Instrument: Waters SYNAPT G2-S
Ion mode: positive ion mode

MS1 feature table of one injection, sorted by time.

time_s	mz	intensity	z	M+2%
197	114.976	1.1e2	-	-
197	193.118	9.9e1	-	-
197	142.958	2.3e2	-	-
197	391.265	2.0e2	-	-
198	95.966	4.4e2	-	-
198	284.290	3.2e2	-	-
198	280.872	1.9e2	-	-
198	168.950	1.8e2	-	-
198	151.917	1.4e2	-	-
200	102.006	4.1e2	-	-
200	138.957	2.2e2	-	-
202	114.959	3.5e2	-	-
202	193.926	3.4e2	-	-
202	93.967	1.5e2	-	-
202	177.121	1.4e2	-	-
202	116.022	1.2e2	-	-
203	134.936	5.0e2	-	-
203	139.957	2.6e2	-	-
203	219.933	1.9e2	-	-
203	293.110	1.7e2	-	-
203	209.922	1.7e2	-	-
203	199.145	1.6e2	-	-
203	367.268	1.4e2	-	-
203	209.976	1.1e2	-	-
204	284.296	3.2e2	-	-
204	136.924	2.7e2	-	-
204	214.138	2.3e2	-	-
204	181.926	1.9e2	-	-
204	197.125	1.9e2	-	-
204	109.963	1.1e2	-	-
206	181.103	1.9e2	-	-
207	194.949	8.9e1	-	-
208	284.238	2.3e2	-	-
208	229.139	2.0e2	-	-
208	175.106	1.8e2	-	-
208	177.952	1.5e2	-	-
208	101.958	1.1e2	-	-
209	214.914	4.6e2	-	-
209	429.247	1.9e2	-	-
209	199.177	1.5e2	-	-
209	189.937	1.2e2	-	-
210	86.011	2.1e2	-	-
210	114.964	2.0e2	-	-
210	311.204	2.0e2	-	-
210	192.946	1.6e2	-	-
210	138.964	1.6e2	-	-
210	192.940	1.4e2	-	-
210	138.967	1.4e2	-	-
210	130.001	1.3e2	-	-
211	95.967	3.4e2	-	-
211	140.957	2.1e2	-	-
211	192.141	2.1e2	-	-
211	150.910	1.8e2	-	-
211	163.105	1.4e2	-	-
212	99.962	2.9e2	-	-
212	223.906	1.3e2	-	-
212	213.884	1.2e2	-	-
212	285.297	1.2e2	-	-
212	98.978	1.2e2	-	-
215	149.017	3.5e2	-	-
215	135.074	3.2e2	-	-
215	309.186	3.0e2	-	-
215	100.925	2.8e2	-	-
215	161.090	2.8e2	-	-
215	163.033	2.8e2	-	-
215	284.235	2.5e2	-	-
215	105.026	2.5e2	-	-
215	125.979	2.3e2	-	-
215	142.954	2.3e2	-	-
215	179.101	2.1e2	-	-
216	173.075	3.0e2	-	-
216	209.922	2.1e2	-	-
216	149.090	1.6e2	-	-
217	140.961	4.3e2	-	-
217	119.079	1.4e2	-	-
217	170.112	1.2e2	-	-
217	217.100	1.1e2	-	-
217	268.913	2.4e2	-	-
217	281.053	1.0e2	-	-
218	170.092	1.9e2	-	-
218	166.953	1.5e2	-	-
218	367.268	1.3e2	-	-
218	150.929	8.7e1	-	-
219	141.978	2.9e2	-	-
219	93.967	1.6e2	-	-
219	70.934	1.1e2	-	-
219	236.934	8.4e1	-	-
220	312.330	2.9e2	-	-
220	190.931	2.0e2	-	-
220	284.299	1.7e2	-	-
220	88.007	1.6e2	-	-
220	384.268	1.5e2	-	-
220	288.922	1.1e2	-	-
221	184.988	3.4e2	-	-
221	131.923	2.5e2	-	-
221	152.973	1.7e2	-	-
221	133.094	1.0e2	-	-
222	192.936	2.8e2	-	-
223	204.111	1.8e2	-	-
223	219.054	1.5e2	-	-
223	134.020	1.3e2	-	-
223	383.263	1.2e2	-	-
223	162.931	7.6e1	-	-
224	91.047	2.4e2	-	-
224	141.929	1.6e2	-	-
224	229.137	1.3e2	-	-
224	182.185	7.8e1	-	-
225	209.923	2.9e2	-	-
225	184.882	2.1e2	-	-
225	151.917	1.8e2	-	-
225	78.978	1.6e2	-	-
225	103.949	9.6e1	-	-
228	195.908	3.2e2	-	-
228	172.128	2.6e2	-	-
228	92.994	2.4e2	-	-
228	145.949	2.0e2	-	-
228	172.972	1.7e2	-	-
228	222.124	1.1e2	-	-
228	101.958	8.7e1	-	-
228	413.273	3.2e2	-	-
228	94.960	1.3e2	-	-
229	111.084	1.2e2	-	-
230	126.980	1.7e2	-	-
230	98.979	1.6e2	-	-
230	98.089	1.1e2	-	-
230	171.146	2.4e2	-	-
230	136.915	2.1e2	-	-
230	90.969	1.3e2	-	-
231	279.863	1.5e2	-	-
231	383.260	1.1e2	-	-
232	100.950	4.5e2	-	-
232	183.105	1.6e2	-	-
232	368.275	1.1e2	-	-
233	193.922	2.9e2	-	-
233	96.965	1.2e2	-	-
233	202.890	1.2e2	-	-
233	112.964	9.6e1	-	-
234	192.142	3.1e2	-	-
234	142.958	3.0e2	-	-
234	176.980	2.1e2	-	-
234	177.942	1.9e2	-	-
234	135.984	1.6e2	-	-
234	120.004	1.1e2	-	-
234	168.993	9.6e1	-	-
235	192.943	2.9e2	-	-
235	312.331	2.2e2	-	-
235	367.267	1.7e2	-	-
235	92.959	1.5e2	-	-
235	133.922	1.3e2	-	-
235	199.142	1.3e2	-	-
235	223.903	1.1e2	-	-
235	125.983	1.0e2	-	-
236	230.887	4.7e2	-	-
236	284.235	4.4e2	-	-
236	197.125	2.9e2	-	-
236	161.006	2.9e2	-	-
236	179.103	1.9e2	-	-
236	201.884	1.8e2	-	-
236	141.929	1.6e2	-	-
236	174.122	1.3e2	-	-
236	138.955	1.2e2	-	-
237	182.957	4.1e2	-	-
237	209.924	3.7e2	-	-
237	194.110	3.0e2	-	-
237	177.123	2.4e2	-	-
237	140.062	3.5e2	-	-
237	109.962	2.1e2	-	-
237	114.999	1.2e2	-	-
237	114.977	7.9e1	-	-
238	136.925	3.3e2	-	-
238	127.975	1.8e2	-	-
238	124.950	1.8e2	-	-
238	94.958	1.4e2	-	-
238	304.848	8.9e1	-	-
240	181.104	2.4e2	-	-
240	138.958	1.8e2	-	-
240	126.980	1.4e2	-	-
241	199.147	2.3e2	-	-
241	91.048	2.2e2	-	-
241	224.626	1.1e2	-	-
242	138.966	2.2e2	-	-
242	93.967	2.1e2	-	-
242	429.246	1.7e2	-	-
243	98.964	2.2e2	-	-
243	130.960	9.3e1	-	-
244	104.002	4.7e2	-	-
244	280.871	1.2e2	-	-
244	136.070	1.2e2	-	-
244	162.931	7.9e1	-	-
244	118.079	3.1e2	-	-
244	413.276	1.8e2	-	-
244	140.955	1.7e2	-	-
244	226.893	1.1e2	-	-
245	218.925	1.4e2	-	-
245	181.926	1.3e2	-	-
245	182.129	1.9e2	-	-
246	301.076	3.8e2	-	-
246	207.983	1.4e2	-	-
247	199.177	2.6e2	-	-
247	214.138	2.3e2	-	-
